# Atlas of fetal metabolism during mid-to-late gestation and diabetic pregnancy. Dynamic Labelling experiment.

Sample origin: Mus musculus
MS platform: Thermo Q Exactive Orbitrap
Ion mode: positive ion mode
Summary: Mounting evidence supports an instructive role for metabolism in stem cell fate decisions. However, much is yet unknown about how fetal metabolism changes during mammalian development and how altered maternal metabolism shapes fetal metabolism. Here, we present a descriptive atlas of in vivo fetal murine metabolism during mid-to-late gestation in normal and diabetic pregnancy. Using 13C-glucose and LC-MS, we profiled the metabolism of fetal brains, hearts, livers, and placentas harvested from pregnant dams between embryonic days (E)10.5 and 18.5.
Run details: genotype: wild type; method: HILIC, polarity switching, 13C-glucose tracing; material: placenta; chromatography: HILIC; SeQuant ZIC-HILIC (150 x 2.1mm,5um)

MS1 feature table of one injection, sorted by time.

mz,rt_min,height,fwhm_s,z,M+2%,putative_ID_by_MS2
95.086,0.57,1.0e5,30,-,-,C7H11+
114.091,0.62,1.7e5,37,-,-,
118.086,0.80,2.2e5,27,-,-,
114.091,1.07,1.7e5,27,-,-,
79.022,1.13,3.7e5,37,-,-,
504.323,1.63,2.5e6,13,1,5,
487.296,1.63,7.7e5,13,1,-,
449.148,1.68,2.5e5,12,-,-,
585.269,1.68,1.0e5,12,-,-,
806.567,1.73,3.1e5,19,1,-,
559.519,1.73,2.4e5,12,1,-,
170.117,1.73,2.0e5,16,-,-,
485.288,1.73,1.3e5,12,-,-,
282.278,1.78,1.5e8,13,1,2,
280.263,1.78,2.5e7,13,1,4,
563.550,1.78,1.4e7,13,1,9,C36H71N2O2+
256.263,1.78,1.1e7,13,1,-,
284.294,1.78,5.3e6,13,1,-,
263.236,1.78,3.9e6,13,1,-,C18H31O+
265.252,1.78,3.8e6,13,1,-,C18H33O+
561.534,1.78,3.0e6,13,1,-,
537.534,1.78,2.3e6,13,-,-,C34H69N2O2+
387.179,1.78,1.8e6,13,-,-,
247.242,1.78,1.2e6,13,-,-,
245.226,1.78,9.3e5,13,-,-,
782.567,1.78,8.9e5,16,1,29,
278.248,1.78,7.6e5,16,1,-,
310.309,1.78,5.2e5,13,-,-,
758.567,1.78,5.1e5,16,1,-,C42H81NO8P+
198.185,1.78,4.6e5,13,-,-,
243.183,1.78,4.4e5,9,-,-,
184.169,1.78,3.8e5,13,-,-,
810.599,1.78,3.5e5,19,1,19,PC 38:4; C46H84NO8P [M+H]+
212.200,1.78,3.3e5,13,-,-,
142.122,1.78,3.2e5,13,-,-,
70.569,1.78,3.0e5,13,-,-,
170.154,1.78,2.9e5,13,-,-,
226.216,1.78,2.9e5,13,-,-,
156.138,1.78,2.7e5,13,-,-,
105.070,1.78,2.5e5,9,-,-,
808.582,1.78,2.2e5,19,1,-,
732.552,1.78,2.2e5,16,1,-,
118.065,1.78,2.2e5,16,-,-,
135.117,1.78,2.1e5,13,-,-,
240.232,1.78,1.9e5,13,-,-,
163.148,1.78,1.9e5,13,-,-,
267.122,1.78,1.7e5,9,-,-,
149.132,1.78,1.7e5,16,-,-,
153.091,1.78,1.5e5,13,-,-,
83.085,1.78,1.4e5,9,-,-,
165.164,1.78,1.4e5,13,-,-,
210.185,1.78,1.3e5,13,-,-,
107.086,1.78,1.1e5,29,-,-,
135.080,1.78,1.0e5,13,-,-,
703.573,1.83,1.4e6,12,1,10,
298.273,1.83,1.1e6,12,1,-,
228.232,1.83,1.1e6,12,-,-,
296.258,1.83,9.5e5,12,1,-,
316.284,1.83,5.6e5,12,-,-,
283.117,1.83,4.2e5,12,-,-,
701.557,1.83,4.1e5,12,1,-,
760.583,1.83,3.4e5,19,1,16,
786.599,1.83,2.9e5,19,1,18,
292.226,1.83,2.5e5,15,-,-,
734.567,1.83,2.5e5,19,1,-,
228.195,1.83,1.8e5,15,-,-,
255.158,1.83,1.7e5,12,-,-,
261.221,1.83,1.3e5,16,-,-,
119.049,1.83,1.2e5,12,-,-,
279.231,1.83,1.2e5,12,-,-,
524.370,1.89,1.1e7,12,1,-,LPC 18:0; C26H54NO7P [M+H]+
544.339,1.89,2.7e6,9,-,-,
522.355,1.89,2.6e6,9,-,-,
400.341,1.89,1.0e6,9,-,-,
163.133,1.89,5.8e5,9,-,-,
294.242,1.89,5.4e5,15,1,-,
546.353,1.89,4.8e5,9,-,-,
428.373,1.89,2.6e5,12,-,-,
482.323,1.89,2.4e5,12,-,-,
276.232,1.89,2.2e5,12,-,-,
184.073,1.89,1.4e5,9,-,-,
107.070,1.89,1.3e5,22,-,-,
195.138,1.89,1.3e5,16,-,-,
312.252,1.89,1.3e5,12,-,-,
123.080,1.89,1.2e5,19,-,-,
310.237,1.89,1.2e5,15,-,-,
496.339,1.94,2.1e7,13,1,5,LPC 16:0; C24H50NO7P [M+H]+
520.339,1.94,2.1e6,9,-,-,
172.133,1.94,1.8e6,13,1,-,
370.294,1.94,8.4e5,9,-,-,
518.321,1.94,8.1e5,13,-,-,
109.101,1.94,8.0e5,13,1,-,
155.106,1.94,7.6e5,13,-,-,
226.180,1.94,7.4e5,13,-,-,
347.221,1.94,5.6e5,9,1,-,
113.116,1.94,5.1e5,19,-,-,
212.164,1.94,4.4e5,13,-,-,
245.186,1.94,4.0e5,9,-,-,
173.117,1.94,3.2e5,13,-,-,
345.205,1.94,2.4e5,13,-,-,
95.086,1.94,1.6e5,71,-,-,C7H11+
123.117,1.94,1.5e5,22,-,-,
137.096,1.94,1.1e5,19,-,-,
241.191,1.99,1.1e6,9,-,-,
170.154,1.99,5.6e5,13,-,-,
224.164,1.99,2.5e5,9,-,-,
234.133,1.99,2.0e5,10,-,-,
315.133,1.99,1.6e5,10,-,-,
135.101,1.99,1.5e5,13,-,-,
207.138,1.99,1.4e5,9,-,-,
201.159,2.04,7.6e6,10,1,-,
184.133,2.04,4.7e6,10,1,-,
192.159,2.04,1.5e6,13,1,-,
170.117,2.04,1.3e6,13,-,-,
156.138,2.04,8.5e5,13,-,-,
138.128,2.04,7.4e5,10,-,-,
203.139,2.04,6.7e5,13,-,-,
142.122,2.04,4.6e5,13,-,-,
121.101,2.04,3.9e5,13,-,-,
139.112,2.04,3.5e5,13,-,-,
166.122,2.04,3.2e5,10,-,-,
217.154,2.04,2.3e5,13,-,-,
124.112,2.04,2.2e5,13,-,-,
188.128,2.04,2.1e5,23,-,-,
125.096,2.04,1.6e5,16,-,-,
120.081,2.04,1.5e5,16,-,-,
167.106,2.04,1.5e5,13,-,-,
229.154,2.04,1.5e5,10,-,-,
150.058,2.04,1.4e5,10,-,-,
149.096,2.04,1.3e5,13,-,-,
239.148,2.04,1.1e5,10,-,-,
158.117,2.04,1.1e5,13,-,-,
198.149,2.04,1.0e5,16,-,-,
86.097,2.04,1.0e5,20,-,-,
212.095,2.10,1.2e7,36,1,4,C7H18NO4S+
171.113,2.10,1.1e6,58,1,-,C8H15N2O2+
234.077,2.10,1.0e6,33,1,4,
118.086,2.10,3.6e5,149,-,-,C5H12NO2+
104.071,2.10,2.9e5,23,-,-,
258.169,2.10,2.6e5,23,-,-,
250.050,2.10,1.9e5,26,-,-,
233.149,2.10,1.6e5,26,-,-,
193.094,2.10,1.6e5,29,-,-,
302.195,2.10,1.6e5,23,1,-,
114.091,2.16,6.1e5,20,1,-,
174.022,2.16,1.4e5,26,-,-,
181.026,2.27,5.6e5,13,-,-,C5H10O5P+
298.096,2.37,6.5e5,23,1,5,5'-methylthioadenosine; C11H15N5O3S [M+H]+
136.039,2.59,1.4e5,13,1,-,
123.052,2.59,1.2e5,16,-,-,
123.055,2.64,1.9e7,20,1,-,
154.050,2.64,1.8e5,26,1,-,
124.052,2.64,1.6e5,16,1,-,
95.086,2.64,1.1e5,61,-,-,
153.066,2.75,1.3e6,26,1,-,C7H8N2O2 [M+H]+
246.169,2.97,5.9e5,61,1,-,
202.180,2.97,2.3e5,13,1,-,C11H24NO2+
142.086,2.97,1.6e5,19,1,-,C7H12NO2+
242.099,3.02,2.9e5,58,1,-,C9H17NNaO5+
168.065,3.02,1.4e5,19,1,-,
150.055,3.02,1.1e5,19,1,-,
240.101,3.08,1.4e5,32,1,-,
151.061,3.13,1.2e5,32,1,-,
232.154,3.18,9.5e5,51,1,5,C11H22NO4+
162.149,3.24,5.7e5,13,1,-,
79.022,3.24,3.6e5,141,-,-,
88.022,3.29,1.7e5,38,1,4,
268.103,3.34,1.2e6,35,1,1,
134.027,3.34,7.5e5,35,1,-,
141.066,3.34,1.1e5,13,-,-,
191.048,3.50,6.1e5,42,1,4,C6H11N2O3S+
120.081,3.50,2.3e5,13,-,-,
276.180,3.55,5.6e5,58,1,2,CAR 6:0;O; C13H25NO5 [M+H]+
114.055,3.55,1.8e5,16,-,-,
220.118,3.61,2.4e6,58,1,1,pantothenic acid; C9H17NO5 [M+H]+
118.086,3.61,3.0e5,23,-,-,
202.107,3.61,1.1e5,61,1,-,
136.062,3.66,7.0e5,23,1,-,
132.065,3.66,1.0e5,55,1,-,
103.054,3.72,1.3e5,13,-,-,
104.071,3.77,1.6e5,26,-,-,
114.066,3.82,2.5e6,26,1,-,
166.072,3.88,3.3e5,29,1,-,
218.138,3.93,2.5e6,48,1,4,
158.117,3.98,1.8e7,36,1,-,
112.051,3.98,2.4e5,23,-,-,
132.102,3.98,1.9e5,13,-,-,
226.082,3.98,1.7e5,29,1,-,
120.081,4.04,7.9e6,23,1,-,C8H10N+
166.086,4.04,7.2e6,23,1,-,C9H11NO2 [M+H]+
103.054,4.04,4.4e5,23,1,-,
141.066,4.04,4.3e5,42,1,-,C6H9N2O2+
114.055,4.04,2.5e5,36,1,3,
241.154,4.04,1.8e5,64,1,-,
149.059,4.04,1.6e5,23,1,-,
118.065,4.04,1.5e5,26,1,31,
158.124,4.04,1.1e5,32,-,-,
131.049,4.04,1.0e5,23,1,-,
113.116,4.09,4.1e5,48,-,-,
318.190,4.09,2.0e5,52,1,-,CAR 8:1;O2; C15H27NO6 [M+H]+
294.154,4.09,1.4e5,51,1,8,
200.128,4.15,1.7e5,35,-,-,
137.046,4.20,1.2e7,19,1,-,
104.071,4.20,2.1e5,29,-,-,
138.043,4.20,1.8e5,19,-,-,
112.051,4.26,5.4e5,16,1,-,
130.050,4.26,4.6e5,13,1,-,
88.076,4.26,4.1e5,9,-,-,
204.044,4.26,1.9e5,26,-,-,
268.140,4.26,1.3e5,16,-,-,
178.086,4.31,3.6e5,32,1,-,
133.105,4.31,3.4e5,45,-,-,
144.096,4.31,2.8e5,29,-,-,
144.106,4.31,2.6e5,19,-,-,
85.028,4.31,1.9e5,13,-,-,
228.097,4.31,1.2e5,29,-,-,
144.109,4.31,1.1e5,19,-,-,
162.076,4.36,2.5e6,28,1,-,Glutamic acid gamma methyl ester; C6H11NO4 [M+H]+
262.164,4.36,2.1e6,38,1,-,CAR 5:0;O; C12H23NO5 [M+H]+
204.131,4.36,4.8e5,16,-,-,
159.027,4.36,4.5e5,19,-,-,
205.121,4.36,2.7e5,16,-,-,
145.099,4.36,1.6e5,29,-,-,
204.123,4.41,9.7e7,41,1,15,C9H18NO4+
144.102,4.41,3.9e7,32,1,-,
145.049,4.41,8.7e5,38,1,-,
209.092,4.41,4.7e5,22,1,-,
116.071,4.41,4.5e5,28,-,-,
85.029,4.41,2.8e5,25,-,-,
85.028,4.41,2.5e5,28,-,-,
192.065,4.41,2.2e5,22,-,-,
84.045,4.41,1.2e5,28,-,-,
130.050,4.47,5.0e5,22,-,-,
186.112,4.47,3.7e5,22,-,-,C9H16NO3+
231.073,4.47,1.4e5,16,-,-,
132.102,4.52,4.8e6,29,-,-,C6H14NO2+
86.097,4.52,2.1e6,41,1,-,C5H12N+
204.110,4.52,2.2e5,25,-,-,
114.091,4.52,2.1e5,284,-,-,
261.180,4.57,8.5e5,12,-,-,
118.080,4.62,1.7e6,13,-,-,
118.078,4.62,7.4e5,32,-,-,
118.076,4.62,4.8e5,32,-,-,
118.070,4.62,3.1e5,25,-,-,
118.189,4.62,2.1e5,35,-,-,
118.104,4.67,3.0e5,22,-,-,
205.120,4.67,2.6e5,32,-,-,
438.280,4.67,1.8e5,19,-,-,
118.090,4.73,4.7e6,32,1,16,
118.091,4.73,4.5e6,38,1,17,
321.201,4.73,2.9e6,22,1,15,
119.093,4.73,2.4e5,32,-,-,
85.028,4.73,2.2e5,13,-,-,
303.191,4.73,1.9e5,25,-,-,
118.080,4.78,1.5e6,38,1,10,
257.146,4.78,1.2e6,29,1,-,C10H22N2NaO4+
118.093,4.78,9.5e5,38,-,-,
118.073,4.78,7.3e5,29,-,-,
118.101,4.78,6.1e5,26,-,-,
491.303,4.78,2.7e5,19,-,-,
235.155,4.78,2.7e5,16,-,-,
235.165,4.83,4.5e7,26,1,1,
118.082,4.83,4.5e6,32,1,3,
352.243,4.83,6.2e5,26,-,-,
140.068,4.83,4.3e5,26,-,-,
236.162,4.83,3.0e5,22,-,-,
469.321,4.83,1.5e5,16,-,-,
374.225,4.83,1.1e5,16,-,-,
118.086,4.89,6.8e8,35,1,-,C5H12NO2+
119.089,4.89,3.8e7,35,1,-,
118.082,4.94,3.9e6,26,-,-,
133.032,4.94,8.3e5,22,-,-,
118.094,4.94,6.6e5,32,-,-,
104.053,4.94,4.7e5,22,-,-,
150.058,5.00,1.4e6,22,1,-,Methionine; C5H11NO2S [M+H]+
118.099,5.00,5.5e5,38,-,-,
79.022,5.00,4.4e5,96,-,-,
291.069,5.00,3.2e5,19,-,-,
269.087,5.00,1.7e5,35,-,-,
248.149,5.05,4.0e6,19,1,-,CAR 4:0;O; C11H21NO5 [M+H]+
188.070,5.05,2.9e6,16,1,-,
205.097,5.05,1.4e6,16,1,-,C11H13N2O2+
146.060,5.05,1.8e5,16,-,-,
227.078,5.05,1.3e5,16,-,-,
138.055,5.15,3.9e6,19,1,-,
139.050,5.15,2.0e5,16,-,-,
134.117,5.15,1.5e5,19,-,-,
276.195,5.15,1.5e5,62,-,-,
157.061,5.15,1.2e5,19,-,-,
162.112,5.20,2.2e5,26,1,-,C7H16NO3+
166.086,5.20,2.0e5,29,-,-,C9H12NO2+
244.092,5.20,1.8e5,23,1,-,
217.068,5.20,1.5e5,23,1,-,
112.051,5.25,1.1e6,23,1,2,
204.086,5.25,1.1e5,36,1,-,
119.090,5.31,3.5e5,13,-,-,
112.112,5.37,4.7e6,39,1,-,C7H14N+
72.081,5.37,1.0e6,10,1,-,
104.071,5.37,9.0e5,27,1,-,C4H10NO2+
148.097,5.37,4.6e5,23,1,-,Hydroxyisoleucine; C6H13NO3 [M+H]+
188.128,5.37,2.1e5,29,1,-,
127.050,5.42,6.5e5,24,1,1,C5H7N2O2+
222.097,5.42,1.3e5,27,1,-,
212.095,5.48,1.0e7,56,1,4,C7H18NO4S+
152.056,5.48,1.0e6,40,1,-,C5H6N5O+
72.081,5.53,1.9e6,13,1,-,
170.092,5.53,1.8e6,23,1,1,
130.086,5.53,9.9e5,23,1,-,C6H12NO2+
166.072,5.53,4.9e5,20,1,5,C6H8N5O+
124.087,5.53,3.9e5,20,1,-,C6H10N3+
240.109,5.53,2.6e5,20,1,-,Dihydrobiopterin; C9H13N5O3 [M+H]+
194.084,5.53,1.3e5,52,-,-,
282.119,5.53,1.2e5,17,1,-,C11H16N5O4+
176.128,5.59,4.2e5,30,1,-,C8H18NO3+
203.139,5.59,1.1e5,36,1,-,
230.132,5.65,1.5e5,30,-,-,
216.123,5.65,1.4e5,33,1,-,
234.133,5.65,1.3e5,30,1,-,
116.074,5.70,2.9e5,23,-,-,
116.066,5.70,2.6e5,16,-,-,
192.123,5.70,1.8e5,26,1,-,
246.094,5.70,1.3e5,27,1,-,
116.071,5.76,4.6e7,16,1,1,
224.112,5.76,4.9e5,30,1,6,C8H18NO6+
117.074,5.81,2.9e6,23,1,-,
170.092,5.81,1.3e6,13,-,-,C7H12N3O2+
70.066,5.81,9.8e5,20,1,2,
136.075,5.81,3.7e5,10,-,-,
116.067,5.81,3.4e5,16,-,-,
116.066,5.81,3.2e5,23,-,-,
116.075,5.81,2.9e5,20,1,71,
284.098,5.81,2.9e5,26,-,-,
306.080,5.81,1.9e5,26,1,-,
90.055,5.81,1.3e5,19,-,-,
160.097,5.86,2.9e6,26,1,-,
115.050,5.86,4.0e5,19,1,-,
133.061,5.86,2.6e5,19,-,-,
146.081,5.92,8.3e5,16,-,-,
123.044,5.92,4.0e5,16,-,-,
189.123,5.92,3.2e5,16,-,-,
143.081,5.92,2.8e5,19,-,-,
119.049,5.92,2.8e5,16,-,-,
130.159,5.92,1.3e5,22,-,-,
182.081,5.97,3.2e6,16,1,-,C9H12NO3+
162.103,5.97,2.5e6,34,-,-,
165.054,5.97,1.7e6,16,1,-,
136.076,5.97,1.5e6,13,1,-,C8H10NO+
147.044,5.97,2.8e5,16,-,-,
226.044,5.97,1.3e5,13,-,-,
100.076,5.97,1.2e5,29,-,-,
112.112,6.03,4.1e6,34,-,-,C7H14N+
160.125,6.03,4.8e5,27,-,-,
122.081,6.03,4.1e5,13,-,-,
95.086,6.03,1.0e5,140,-,-,C7H11+
162.101,6.08,9.9e5,27,-,-,
190.144,6.08,3.0e5,22,-,-,
162.093,6.08,2.7e5,22,-,-,
162.083,6.08,2.0e5,33,-,-,
162.106,6.13,4.0e6,24,-,-,
163.109,6.13,2.7e6,30,-,-,
162.099,6.13,6.6e5,27,-,-,
144.102,6.13,4.0e5,13,-,-,
85.028,6.13,1.2e5,34,-,-,
85.025,6.13,1.1e5,21,-,-,
162.119,6.18,5.6e6,24,1,71,
321.237,6.18,5.8e5,18,-,-,
79.022,6.18,3.7e5,37,-,-,
162.112,6.23,7.3e8,30,1,1,C7H16NO3+
323.217,6.23,1.3e6,18,1,-,C14H31N2O6+
102.092,6.23,1.1e6,30,1,-,
160.126,6.23,1.1e6,21,-,-,
160.140,6.23,1.0e6,24,-,-,
103.039,6.23,8.1e5,24,-,-,
160.139,6.23,7.9e5,24,-,-,
166.052,6.23,4.0e5,18,-,-,
160.145,6.23,2.4e5,14,-,-,
85.026,6.23,1.4e5,24,-,-,
160.133,6.28,1.6e8,24,1,-,
162.105,6.28,5.1e6,27,-,-,
144.102,6.28,8.8e5,11,1,-,
101.060,6.28,2.8e5,27,-,-,
146.117,6.33,2.6e7,27,1,-,C7H16NO2+
160.127,6.33,1.1e6,21,-,-,
161.130,6.33,5.8e5,24,-,-,
113.116,6.33,3.7e5,60,-,-,
112.076,6.33,1.9e5,14,-,-,
175.107,6.37,1.7e6,14,-,-,
169.035,6.42,4.5e5,12,-,-,
104.071,6.42,4.4e5,35,-,-,
269.039,6.42,1.2e5,13,-,-,
112.112,6.47,3.7e6,59,-,-,C7H14N+
171.112,6.47,6.5e5,47,-,-,C8H15N2O2+
247.057,6.47,5.8e5,15,-,-,
276.155,6.47,2.0e5,16,-,-,
198.097,6.47,1.6e5,10,-,-,
239.138,6.47,1.6e5,29,-,-,
276.195,6.47,1.5e5,25,-,-,
168.076,6.47,1.5e5,13,-,-,
163.060,6.47,1.5e5,10,-,-,
118.086,6.53,2.7e6,23,1,-,
